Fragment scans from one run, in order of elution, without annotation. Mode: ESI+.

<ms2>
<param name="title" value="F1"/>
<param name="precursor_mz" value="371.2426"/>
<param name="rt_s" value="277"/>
<mz>83.0487 121.1030 135.1174 163.1052 169.0137 175.1540 193.1346 209.2047 241.0997 247.9335 265.2109 278.9482 292.0251 328.8673 331.2073 333.2657 335.2367 346.3922 360.0046 369.1790 369.2230 371.2437</mz>
<height>0.085 0.171 0.074 0.074 0.071 0.097 0.079 0.076 0.079 0.076 0.085 0.088 0.079 0.097 0.082 0.097 0.065 0.074 0.100 0.094 0.065 1.000</height>
</ms2>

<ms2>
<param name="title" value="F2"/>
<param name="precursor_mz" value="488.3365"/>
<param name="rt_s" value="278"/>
<mz>143.1022 161.0941 161.1339 187.1467 188.9060 205.1555 221.1396 223.0442 264.0256 294.9491 393.2771 395.1520 428.3194 441.8220 442.3326 443.3380 468.3049 469.2975 470.3518 486.2886 486.4303 488.3415</mz>
<height>0.089 0.049 0.046 0.049 0.060 0.047 0.055 0.046 0.047 0.049 0.046 0.046 0.144 0.047 0.358 0.228 0.060 0.069 0.049 0.069 0.068 1.000</height>
</ms2>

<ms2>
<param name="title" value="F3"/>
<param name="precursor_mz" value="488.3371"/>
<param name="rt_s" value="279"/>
<mz>135.1178 140.0717 149.1335 156.1059 171.0739 197.0797 243.2148 275.1885 307.1089 344.2621 371.1523 403.1272 428.3205 435.1595 438.0172 442.3324 443.3480 468.1486 471.3545 473.3691 485.2644 488.3323</mz>
<height>0.053 0.062 0.066 0.077 0.053 0.070 0.055 0.062 0.075 0.055 0.066 0.073 0.060 0.070 0.070 0.399 0.113 0.060 0.058 0.066 0.064 1.000</height>
</ms2>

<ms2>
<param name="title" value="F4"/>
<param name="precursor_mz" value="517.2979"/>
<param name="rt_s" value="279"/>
<mz>106.0615 121.1034 161.1315 187.1450 208.0928 219.0454 254.1480 275.1465 306.0996 314.9367 339.2616 360.7087 377.2050 401.2295 435.1749 455.3118 466.0316 479.0222 497.2568 509.7762 515.2579 517.2988</mz>
<height>0.043 0.056 0.044 0.052 0.040 0.058 0.044 0.046 0.040 0.041 0.041 0.050 0.044 0.061 0.040 0.090 0.046 0.044 0.070 0.040 0.043 1.000</height>
</ms2>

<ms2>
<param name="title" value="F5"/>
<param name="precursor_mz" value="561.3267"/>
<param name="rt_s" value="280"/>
<mz>87.0439 108.0894 133.1001 144.0740 149.1278 162.0796 168.1045 177.1133 189.0916 233.1789 249.0414 259.7874 271.8181 279.1733 321.1413 406.3235 469.3330 540.3379 558.6428 559.3007 559.4175 561.3228</mz>
<height>0.068 0.035 0.036 0.041 0.038 0.040 0.042 0.042 0.036 0.043 0.052 0.041 0.042 0.040 0.041 0.036 0.040 0.036 0.059 0.041 0.045 1.000</height>
</ms2>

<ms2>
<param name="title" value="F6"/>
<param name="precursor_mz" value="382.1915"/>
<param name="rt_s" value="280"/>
<mz>81.0676 102.0206 109.0626 119.0874 121.0995 133.0985 159.1151 161.1332 179.1466 180.9266 191.1016 201.1060 212.9911 238.1586 261.1463 262.0641 264.2466 300.9882 321.1662 343.0089 362.2720 366.1982</mz>
<height>0.300 0.355 0.256 0.711 0.722 0.256 0.311 0.378 0.355 0.311 0.289 0.256 0.355 0.300 0.256 0.300 0.355 0.556 1.000 0.267 0.256 0.311</height>
</ms2>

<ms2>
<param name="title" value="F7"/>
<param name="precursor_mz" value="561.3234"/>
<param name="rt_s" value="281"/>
<mz>114.0693 117.0892 129.0530 133.0662 133.0861 151.0975 169.1276 177.1112 188.1005 191.1807 195.1735 234.1700 348.1925 405.3173 433.3158 469.3186 512.9036 524.2938 558.4199 559.3264 559.4304 561.3226</mz>
<height>0.037 0.038 0.038 0.037 0.040 0.039 0.036 0.038 0.056 0.037 0.046 0.043 0.043 0.050 0.036 0.034 0.035 0.038 0.053 0.050 0.039 1.000</height>
</ms2>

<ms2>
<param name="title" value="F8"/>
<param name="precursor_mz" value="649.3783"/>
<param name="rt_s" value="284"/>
<mz>89.0513 115.9615 133.0879 146.1001 160.1223 169.1268 199.1229 232.1237 337.1602 464.2309 471.2373 541.5299 541.9367 544.3168 567.2843 569.2809 569.3197 590.8983 604.9957 624.0063 643.2988 649.3806</mz>
<height>0.037 0.033 0.033 0.042 0.041 0.042 0.047 0.033 0.034 0.042 0.038 0.046 0.058 0.034 0.037 0.036 0.064 0.042 0.034 0.038 0.034 1.000</height>
</ms2>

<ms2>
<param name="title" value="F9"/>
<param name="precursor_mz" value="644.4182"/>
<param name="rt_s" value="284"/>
<mz>97.9921 133.0838 166.0929 169.1226 253.0981 290.1168 290.9990 293.1324 319.2068 323.0291 399.7415 408.9729 417.2434 431.2290 434.2234 548.9716 567.0095 573.3492 575.0121 621.9249 628.3882 644.4207</mz>
<height>0.087 0.094 0.118 1.000 0.087 0.097 0.139 0.087 0.087 0.108 0.201 0.118 0.101 0.090 0.094 0.097 0.101 0.104 0.108 0.177 0.090 0.417</height>
</ms2>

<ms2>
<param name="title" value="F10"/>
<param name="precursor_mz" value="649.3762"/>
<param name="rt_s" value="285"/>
<mz>82.0720 97.0993 143.0860 154.9885 155.1133 177.0830 274.1429 315.1092 339.1873 379.1853 395.8857 398.1618 455.1902 472.2551 533.0782 554.6622 590.0329 599.8965 610.3508 646.2875 647.8206 649.3796</mz>
<height>0.089 0.151 0.092 0.086 0.120 0.079 0.116 0.082 0.103 0.086 0.082 0.103 0.089 0.075 0.099 0.086 0.082 0.103 0.106 0.110 0.089 1.000</height>
</ms2>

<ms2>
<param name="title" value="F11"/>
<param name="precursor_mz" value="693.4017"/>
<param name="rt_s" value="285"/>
<mz>172.0646 183.1385 226.1828 239.1534 265.1028 287.1547 296.1104 335.1664 347.1447 422.8220 429.7691 462.3146 548.1942 550.9778 573.0986 629.8767 637.2913 667.9645 676.1135 677.5154 691.4019 693.4037</mz>
<height>0.091 0.097 0.071 0.065 0.082 0.114 0.080 0.080 0.097 0.108 0.097 0.071 0.068 0.077 0.088 0.091 0.102 0.077 0.080 0.080 0.065 1.000</height>
</ms2>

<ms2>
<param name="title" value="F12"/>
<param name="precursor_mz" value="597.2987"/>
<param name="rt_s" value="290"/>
<mz>89.0601 117.0721 199.1133 199.1409 207.1023 223.9931 239.2219 239.7546 241.1801 287.1315 313.1206 335.0226 359.1847 397.0891 419.2402 497.7666 509.6511 540.2872 576.4421 590.3915 594.3505 597.2987</mz>
<height>0.095 0.114 0.095 0.091 0.127 0.082 0.082 0.085 0.147 0.088 0.108 0.108 0.085 0.095 0.085 0.114 0.091 0.091 0.085 0.098 0.180 1.000</height>
</ms2>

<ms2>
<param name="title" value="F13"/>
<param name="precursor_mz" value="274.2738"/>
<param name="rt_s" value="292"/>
<mz>91.0509 121.0984 127.1116 171.1286 184.0744 184.8962 197.1515 211.9429 214.2147 215.0827 223.0984 232.0538 256.2662 274.2747</mz>
<height>0.065 0.054 0.071 0.056 0.069 0.043 0.060 0.069 0.063 0.039 0.035 0.052 0.106 1.000</height>
</ms2>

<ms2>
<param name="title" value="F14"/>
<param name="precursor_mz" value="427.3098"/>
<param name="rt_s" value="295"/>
<mz>171.1377 172.1424 409.2830 410.2812</mz>
<height>1.000 0.088 0.150 0.046</height>
</ms2>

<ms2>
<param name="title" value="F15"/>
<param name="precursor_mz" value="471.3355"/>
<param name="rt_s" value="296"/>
<mz>171.1377 172.1416 453.3058</mz>
<height>1.000 0.098 0.136</height>
</ms2>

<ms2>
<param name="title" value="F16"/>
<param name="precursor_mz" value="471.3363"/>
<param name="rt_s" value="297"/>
<mz>171.1380 172.1416 453.3073</mz>
<height>1.000 0.108 0.136</height>
</ms2>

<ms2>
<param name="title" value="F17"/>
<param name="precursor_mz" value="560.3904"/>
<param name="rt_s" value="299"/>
<mz>89.0592 133.0861 171.1378 172.1417 541.3585 542.3626 558.3839</mz>
<height>0.046 0.056 1.000 0.102 0.245 0.058 0.515</height>
</ms2>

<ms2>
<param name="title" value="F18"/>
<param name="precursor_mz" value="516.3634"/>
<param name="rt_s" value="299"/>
<mz>133.0856 171.1380 172.1415 497.3316 498.3376 514.3596</mz>
<height>0.051 1.000 0.107 0.187 0.066 0.231</height>
</ms2>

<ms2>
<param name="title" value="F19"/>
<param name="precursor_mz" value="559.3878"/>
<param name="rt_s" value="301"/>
<mz>89.0602 133.0855 171.1381 172.1406 541.3581 559.3877</mz>
<height>0.047 0.048 1.000 0.084 0.173 0.097</height>
</ms2>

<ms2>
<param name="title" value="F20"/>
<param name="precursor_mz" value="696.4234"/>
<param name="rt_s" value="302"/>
<mz>551.3077 696.4233</mz>
<height>0.032 1.000</height>
</ms2>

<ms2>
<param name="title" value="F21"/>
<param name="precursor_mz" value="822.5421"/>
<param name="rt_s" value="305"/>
<mz>133.0864 171.1379 172.1390 177.1096 805.5251 822.5475</mz>
<height>0.100 1.000 0.107 0.041 0.042 0.638</height>
</ms2>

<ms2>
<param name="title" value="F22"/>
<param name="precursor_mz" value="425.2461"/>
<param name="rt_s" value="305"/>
<mz>89.0604 127.1086 133.0872 171.1376 172.1422 177.1136 422.7396 423.1965 425.2446</mz>
<height>0.197 0.075 0.178 1.000 0.130 0.099 0.053 0.070 0.960</height>
</ms2>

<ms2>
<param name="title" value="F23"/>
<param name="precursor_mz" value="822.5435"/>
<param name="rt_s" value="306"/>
<mz>89.0593 133.0856 171.1376 172.1416 177.1129 805.5168 822.5440</mz>
<height>0.052 0.093 0.887 0.112 0.039 0.077 1.000</height>
</ms2>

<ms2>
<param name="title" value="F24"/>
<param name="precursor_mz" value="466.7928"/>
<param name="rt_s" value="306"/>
<mz>89.0605 127.1128 133.0869 171.1371 172.1407 465.2885</mz>
<height>0.091 0.084 0.074 1.000 0.043 0.049</height>
</ms2>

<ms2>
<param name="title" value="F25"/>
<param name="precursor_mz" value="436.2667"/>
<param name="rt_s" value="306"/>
<mz>98.9830 125.0981 127.1097 133.0880 166.0963 171.1375 172.1406 210.1145 215.0243 229.1410 233.1529 237.1619 317.6988 323.1585 355.1187 370.0829 380.0857 407.1181 412.1259 414.1786 430.1339 431.1207</mz>
<height>0.046 0.044 0.097 0.112 0.045 1.000 0.082 0.057 0.064 0.093 0.045 0.054 0.060 0.044 0.050 0.045 0.053 0.045 0.071 0.069 0.080 0.054</height>
</ms2>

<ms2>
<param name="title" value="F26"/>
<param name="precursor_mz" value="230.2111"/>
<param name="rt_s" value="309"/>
<mz>85.0897 95.0855 119.0839 129.9580 159.0780 184.2026 202.2175 203.2166 204.9199 215.1403 230.2133</mz>
<height>0.084 0.059 0.062 0.073 0.078 0.092 0.210 0.067 0.084 0.062 1.000</height>
</ms2>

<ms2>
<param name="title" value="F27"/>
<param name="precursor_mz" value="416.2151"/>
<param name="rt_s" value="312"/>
<mz>119.0847 120.0895 129.0533 135.0792</mz>
<height>1.000 0.131 0.044 0.240</height>
</ms2>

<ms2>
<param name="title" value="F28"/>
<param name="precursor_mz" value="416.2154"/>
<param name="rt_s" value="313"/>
<mz>117.0698 119.0851 120.0883 135.0802</mz>
<height>0.043 1.000 0.113 0.197</height>
</ms2>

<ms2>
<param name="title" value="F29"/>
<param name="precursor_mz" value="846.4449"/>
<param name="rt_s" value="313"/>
<mz>119.0862 120.0787 125.1520 135.0792 155.0854 177.1084 221.1470 377.1240 415.2120 416.1357 416.2186 417.2111 431.0963 432.2359 433.2535 434.2610 436.2788 437.1942 438.2037 537.1942 581.0549 663.3365</mz>
<height>0.683 0.049 0.041 0.204 0.048 0.054 0.049 0.054 1.000 0.042 0.183 0.096 0.045 0.146 0.276 0.054 0.063 0.600 0.146 0.044 0.055 0.048</height>
</ms2>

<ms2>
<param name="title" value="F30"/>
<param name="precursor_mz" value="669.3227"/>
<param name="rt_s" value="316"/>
<mz>110.1055 135.1164 137.1383 139.1159 171.0141 187.0969 188.0906 205.1551 208.0670 213.1629 251.0365 322.1408 337.1422 339.1184 357.1475 357.2059 358.1523 383.2168 411.2062 451.2292 460.7498 503.7789</mz>
<height>0.080 0.065 0.063 0.059 0.061 0.078 0.074 0.089 0.074 0.061 0.072 0.059 0.108 0.065 1.000 0.063 0.219 0.089 0.080 0.091 0.074 0.059</height>
</ms2>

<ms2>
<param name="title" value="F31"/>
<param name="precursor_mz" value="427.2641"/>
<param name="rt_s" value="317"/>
<mz>121.0625 138.9621 147.0829 172.1418 173.0964 198.0460 216.0725 217.0730 254.2463 262.1837 285.1932 285.2426 286.2464 287.2415 365.2042 408.2439 409.2482 425.2443 427.2650</mz>
<height>0.079 0.050 0.047 0.049 0.058 0.050 0.046 0.058 0.099 0.041 0.056 1.000 0.371 0.046 0.148 0.087 0.156 0.058 0.082</height>
</ms2>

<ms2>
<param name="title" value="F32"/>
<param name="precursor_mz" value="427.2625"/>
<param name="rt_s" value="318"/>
<mz>98.0637 150.1439 179.1067 181.0440 188.1489 216.0611 223.2020 251.1599 254.2501 272.1703 281.1048 285.2437 286.2169 286.2467 310.1938 357.1537 383.1096 399.1229 408.2444 413.1662 425.2091 427.2655</mz>
<height>0.075 0.099 0.101 0.107 0.104 0.081 0.096 0.116 0.226 0.093 0.104 1.000 0.075 0.469 0.075 0.122 0.110 0.090 0.232 0.081 0.093 0.403</height>
</ms2>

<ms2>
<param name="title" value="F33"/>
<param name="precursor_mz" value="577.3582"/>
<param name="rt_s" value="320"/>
<mz>122.9978 130.0605 133.0833 134.0892 142.9377 149.1233 160.9869 171.1309 212.1304 215.0892 221.1312 279.0989 339.2514 441.3109 450.2594 457.1857 471.8929 501.2663 560.0744 574.3563 575.3707 577.3546</mz>
<height>0.055 0.057 0.057 0.088 0.066 0.072 0.070 0.083 0.064 0.068 0.070 0.081 0.224 0.057 0.083 0.077 0.083 0.066 0.072 0.143 0.241 1.000</height>
</ms2>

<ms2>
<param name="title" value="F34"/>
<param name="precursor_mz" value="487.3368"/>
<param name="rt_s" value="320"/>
<mz>95.0840 121.1055 133.0957 147.1173 157.1073 174.1158 175.1494 176.1532 179.0289 188.1628 199.1076 313.2876 353.2393 353.2839 401.1719 421.1278 444.1513 445.2837 453.0647 460.1974 485.3097 487.3328</mz>
<height>0.062 0.060 0.089 0.103 0.066 0.070 0.103 0.116 0.073 0.070 0.066 0.064 0.066 0.062 0.077 0.066 0.112 0.097 0.062 0.081 0.081 1.000</height>
</ms2>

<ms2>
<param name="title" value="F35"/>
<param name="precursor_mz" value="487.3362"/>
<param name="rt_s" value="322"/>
<mz>81.0678 123.1126 141.0675 188.1533 201.1308 205.1604 243.1456 252.2244 265.1954 276.2039 305.2012 351.2178 353.2271 367.1821 383.1223 423.1769 426.1319 427.1524 441.3354 451.3314 485.3092 487.3336</mz>
<height>0.067 0.082 0.069 0.099 0.069 0.088 0.086 0.063 0.069 0.069 0.084 0.084 0.073 0.067 0.062 0.080 0.067 0.063 0.086 0.062 0.243 1.000</height>
</ms2>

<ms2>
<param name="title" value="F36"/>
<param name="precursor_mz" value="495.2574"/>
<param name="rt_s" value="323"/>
<mz>87.0421 91.0538 119.0874 125.0365 163.1078 165.0867 175.1465 194.9960 197.1605 295.1948 375.2202 378.2022 419.1727 423.2961 424.9392 435.2380 436.2357 437.2137 446.1344 449.2073 493.2437 495.2622</mz>
<height>0.086 0.067 0.084 0.060 0.097 0.058 0.147 0.071 0.056 0.073 0.136 0.067 0.067 0.062 0.075 0.147 0.090 0.173 0.056 0.093 0.071 1.000</height>
</ms2>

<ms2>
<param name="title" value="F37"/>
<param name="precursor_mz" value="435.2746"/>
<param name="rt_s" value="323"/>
<mz>121.0989 137.1308 143.1024 156.1710 197.1476 222.9815 235.1518 240.1030 258.9990 269.2122 277.0121 339.9243 369.1414 387.1439 405.1687 406.1790 409.1526 417.3047 421.0169 423.1710 431.2194 435.2747</mz>
<height>0.070 0.070 0.084 0.078 0.070 0.105 0.100 0.084 0.100 0.078 0.111 0.092 0.138 0.165 0.392 0.143 0.119 0.086 0.092 0.132 0.089 1.000</height>
</ms2>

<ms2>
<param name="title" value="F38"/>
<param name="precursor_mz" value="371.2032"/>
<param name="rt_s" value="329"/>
<mz>105.0350 105.0679 133.0968 149.0120 171.0530 186.0254 191.0149 191.1397 199.0423 201.0555 211.2065 229.0466 233.1105 241.1833 277.2130 279.2347 285.9104 298.9858 302.9521 323.2333 328.0004 371.2033</mz>
<height>0.071 0.106 0.080 0.062 0.086 0.086 0.068 0.065 0.080 0.065 0.089 0.083 0.103 0.071 0.094 0.062 0.062 0.068 0.103 0.086 0.068 1.000</height>
</ms2>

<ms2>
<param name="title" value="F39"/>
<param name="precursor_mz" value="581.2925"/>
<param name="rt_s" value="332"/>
<mz>115.0586 131.0699 133.1578 168.0656 183.0729 201.1659 202.1673 263.1697 267.1792 279.2022 343.1887 401.2213 403.2036 442.2606 453.3196 502.2685 520.2700 521.1689 521.2710 523.2662 564.3553 581.3004</mz>
<height>0.186 0.172 0.270 0.149 0.153 0.228 0.200 0.140 0.140 0.153 0.195 0.186 0.288 0.149 0.135 0.135 0.158 0.214 0.237 0.163 0.140 1.000</height>
</ms2>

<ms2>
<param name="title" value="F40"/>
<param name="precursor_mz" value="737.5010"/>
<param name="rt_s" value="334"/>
<mz>118.0887 159.0816 223.0455 243.1781 332.1093 377.2657 395.1599 485.2596 620.2787 629.3345 661.3867 670.8661 673.9691 679.2933 717.2850 721.4564 728.3553 734.3957 735.3516 735.4074 735.4890 737.5038</mz>
<height>0.034 0.024 0.031 0.032 0.024 0.023 0.023 0.024 0.027 0.026 0.032 0.029 0.023 0.033 0.031 0.029 0.027 0.032 0.036 0.025 0.060 1.000</height>
</ms2>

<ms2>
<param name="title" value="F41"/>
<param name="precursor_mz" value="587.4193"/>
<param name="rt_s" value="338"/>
<mz>133.0856 199.1696 200.1721 569.3893 570.3930 587.4182</mz>
<height>0.044 1.000 0.116 0.125 0.042 0.106</height>
</ms2>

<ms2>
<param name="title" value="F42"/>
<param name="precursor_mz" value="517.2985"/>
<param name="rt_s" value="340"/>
<mz>157.0879 166.0906 183.1909 184.0727 199.1687 263.2002 277.2310 305.1570 319.1320 319.6587 355.1965 363.1605 387.2121 429.2493 431.7559 454.1762 459.2957 468.7890 472.1796 515.2725 515.3497 517.2994</mz>
<height>0.011 0.006 0.008 0.008 0.049 0.007 0.007 0.014 0.010 0.006 0.006 0.027 0.006 0.012 0.007 0.014 0.030 0.007 0.012 0.007 0.007 1.000</height>
</ms2>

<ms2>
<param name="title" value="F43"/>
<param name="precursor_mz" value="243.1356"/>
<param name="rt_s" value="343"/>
<mz>85.0988 87.0278 161.0897 191.1263 202.1081 238.9767 243.1380</mz>
<height>0.197 0.205 0.197 0.279 0.221 0.205 1.000</height>
</ms2>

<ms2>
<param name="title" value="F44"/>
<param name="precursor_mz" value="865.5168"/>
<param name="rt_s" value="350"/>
<mz>171.1404 172.1381 215.1283 227.1763 265.1683 291.1882 313.2743 314.2792 374.2337 409.3297 449.3001 454.2919 498.1054 594.0547 606.3770 712.7008 782.5392 861.5723 862.5604 863.5263 863.6181 865.5147</mz>
<height>0.157 0.042 0.039 0.033 0.040 0.043 0.057 0.033 0.040 0.038 0.042 0.058 0.039 0.036 0.037 0.044 0.044 0.038 0.044 0.089 0.074 1.000</height>
</ms2>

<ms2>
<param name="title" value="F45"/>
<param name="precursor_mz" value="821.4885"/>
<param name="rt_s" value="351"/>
<mz>133.0831 136.0853 178.1213 215.1298 242.1097 381.0629 433.2410 437.2135 438.2080 476.2971 477.2715 498.2550 699.3581 768.9751 788.4495 802.5334 817.5405 818.5399 818.6148 819.4333 819.5071 821.4891</mz>
<height>0.032 0.029 0.035 0.093 0.027 0.030 0.031 0.044 0.030 0.033 0.044 0.079 0.027 0.026 0.026 0.030 0.113 0.044 0.039 0.026 0.043 1.000</height>
</ms2>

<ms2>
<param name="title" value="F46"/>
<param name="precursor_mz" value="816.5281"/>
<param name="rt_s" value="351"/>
<mz>145.0970 151.1172 161.0397 171.1044 171.1372 172.1406 188.1080 215.1282 215.1626 216.1366 226.1686 231.8396 313.2733 433.1965 433.2338 434.2339 455.2955 463.2894 476.2735 699.3614 812.4960 816.5335</mz>
<height>0.132 0.099 0.099 0.157 1.000 0.192 0.096 0.613 0.132 0.126 0.159 0.102 0.272 0.110 0.294 0.225 0.126 0.096 0.472 0.132 0.118 0.684</height>
</ms2>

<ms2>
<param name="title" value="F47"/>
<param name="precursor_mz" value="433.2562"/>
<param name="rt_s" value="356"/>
<mz>106.0454 121.0628 131.0828 177.1650 221.0854 235.1755 235.2047 264.1300 293.1414 297.2037 298.2172 317.1749 325.2257 329.2022 334.1575 345.1668 346.1720 357.2367 362.1725 415.2471 430.7601 433.2522</mz>
<height>0.040 0.040 0.041 0.421 0.053 0.053 0.040 0.092 0.061 0.048 0.055 0.040 0.044 0.044 0.052 1.000 0.285 0.044 0.051 0.157 0.041 0.406</height>
</ms2>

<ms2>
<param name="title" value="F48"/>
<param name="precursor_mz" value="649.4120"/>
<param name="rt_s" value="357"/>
<mz>115.0579 133.0899 139.0753 157.1044 191.1418 199.0389 199.1215 200.1610 207.1309 214.1943 227.1980 244.2268 255.2340 361.8846 463.2361 553.3168 637.6777 645.3683 646.4213 647.3710 647.4328 649.4169</mz>
<height>0.020 0.037 0.023 0.024 0.020 0.018 0.025 0.018 0.020 0.025 0.024 0.024 0.020 0.021 0.018 0.026 0.021 0.022 0.108 0.045 0.128 1.000</height>
</ms2>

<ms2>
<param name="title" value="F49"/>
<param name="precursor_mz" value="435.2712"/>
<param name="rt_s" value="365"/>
<mz>158.0788 160.0947 182.0547 183.0604 195.0629 266.1506 295.1464 306.1797 317.1728 335.1783 347.1822 348.1857 377.2278 417.2604 418.2667 433.2686 435.2727</mz>
<height>0.042 0.074 0.089 0.058 0.149 0.094 0.100 0.059 0.047 0.042 1.000 0.220 0.049 0.158 0.136 0.052 0.532</height>
</ms2>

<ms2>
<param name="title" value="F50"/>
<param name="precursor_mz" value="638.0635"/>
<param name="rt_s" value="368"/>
<mz>80.0549 89.0605 131.0683 133.0847 144.0771 166.0933 168.1033 177.1128 188.1048 199.1225 221.1445 232.1303 247.2016 298.1568 322.1878 407.1960 451.2335 635.3423 635.3933 636.0794 636.4022 638.0594</mz>
<height>0.318 0.405 0.254 1.000 0.208 0.249 0.236 0.372 0.259 0.280 0.244 0.208 0.344 0.228 0.236 0.220 0.300 0.323 0.238 0.300 0.297 0.659</height>
</ms2>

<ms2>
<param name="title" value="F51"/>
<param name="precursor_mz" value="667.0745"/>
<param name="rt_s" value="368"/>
<mz>87.0428 89.0599 133.0849 144.0779 166.0876 177.1122 221.1468 227.2012 243.1516 287.1655 291.2275 297.2440 311.2077 355.2192 451.2310 613.3369 660.0813 664.0910 664.4020 664.4409 665.4271 667.0789</mz>
<height>0.174 0.566 0.906 0.370 0.322 0.432 0.292 0.174 0.158 0.158 0.220 0.212 0.164 0.188 0.206 0.198 0.418 0.231 0.166 0.223 1.000 0.938</height>
</ms2>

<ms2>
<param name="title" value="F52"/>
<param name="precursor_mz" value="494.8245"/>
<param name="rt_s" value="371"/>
<mz>89.0589 95.0872 133.0845 183.1734 227.2002 228.2026 353.3053</mz>
<height>0.137 0.054 0.132 0.056 1.000 0.156 0.159</height>
</ms2>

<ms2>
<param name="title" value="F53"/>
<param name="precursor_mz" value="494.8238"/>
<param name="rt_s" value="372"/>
<mz>89.0601 133.0851 227.2006 228.2030 353.3047 486.3157</mz>
<height>0.098 0.114 1.000 0.180 0.051 0.042</height>
</ms2>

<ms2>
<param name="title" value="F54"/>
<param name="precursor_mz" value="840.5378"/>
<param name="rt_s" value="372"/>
<mz>227.1993 228.2044 639.3571 836.5825 837.5044 837.5873 838.0027 838.5121 840.5383</mz>
<height>0.036 0.022 0.022 0.021 0.030 0.014 0.024 0.014 1.000</height>
</ms2>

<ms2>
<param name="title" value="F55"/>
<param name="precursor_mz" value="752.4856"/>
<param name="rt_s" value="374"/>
<mz>227.2004 228.2028 551.3042 752.4864</mz>
<height>0.019 0.020 0.030 1.000</height>
</ms2>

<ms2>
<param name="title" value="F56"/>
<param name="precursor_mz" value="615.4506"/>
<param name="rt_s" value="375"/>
<mz>89.0594 133.0857 227.2007 228.2038 597.4205 615.4503</mz>
<height>0.048 0.049 1.000 0.150 0.110 0.111</height>
</ms2>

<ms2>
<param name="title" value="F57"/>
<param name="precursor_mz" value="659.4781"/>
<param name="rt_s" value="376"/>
<mz>89.0597 133.0858 227.2009 228.2042 641.4484 642.4499 659.4777</mz>
<height>0.048 0.066 1.000 0.151 0.144 0.049 0.230</height>
</ms2>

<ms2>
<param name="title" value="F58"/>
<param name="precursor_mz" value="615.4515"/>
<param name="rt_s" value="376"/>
<mz>89.0596 133.0855 227.2009 228.2039 597.4219 598.4240 615.4511</mz>
<height>0.050 0.053 1.000 0.160 0.106 0.040 0.110</height>
</ms2>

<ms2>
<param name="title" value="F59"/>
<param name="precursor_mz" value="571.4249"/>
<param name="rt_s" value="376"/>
<mz>133.0859 227.2007 228.2044 553.3952 554.3990 571.4242</mz>
<height>0.041 1.000 0.160 0.148 0.045 0.092</height>
</ms2>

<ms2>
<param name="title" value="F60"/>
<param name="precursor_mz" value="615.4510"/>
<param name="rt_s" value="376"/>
<mz>89.0599 133.0862 227.2008 228.2039 597.4207 598.4255 615.4508</mz>
<height>0.048 0.049 1.000 0.156 0.170 0.053 0.178</height>
</ms2>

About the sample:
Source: Homo sapiens
MS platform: maXis impact HD
Extract: 90% ethanol-water
Method: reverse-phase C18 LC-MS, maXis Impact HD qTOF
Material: stool (fecal swab)
Data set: American Gut Phase 1 - Metabolomics
Accession: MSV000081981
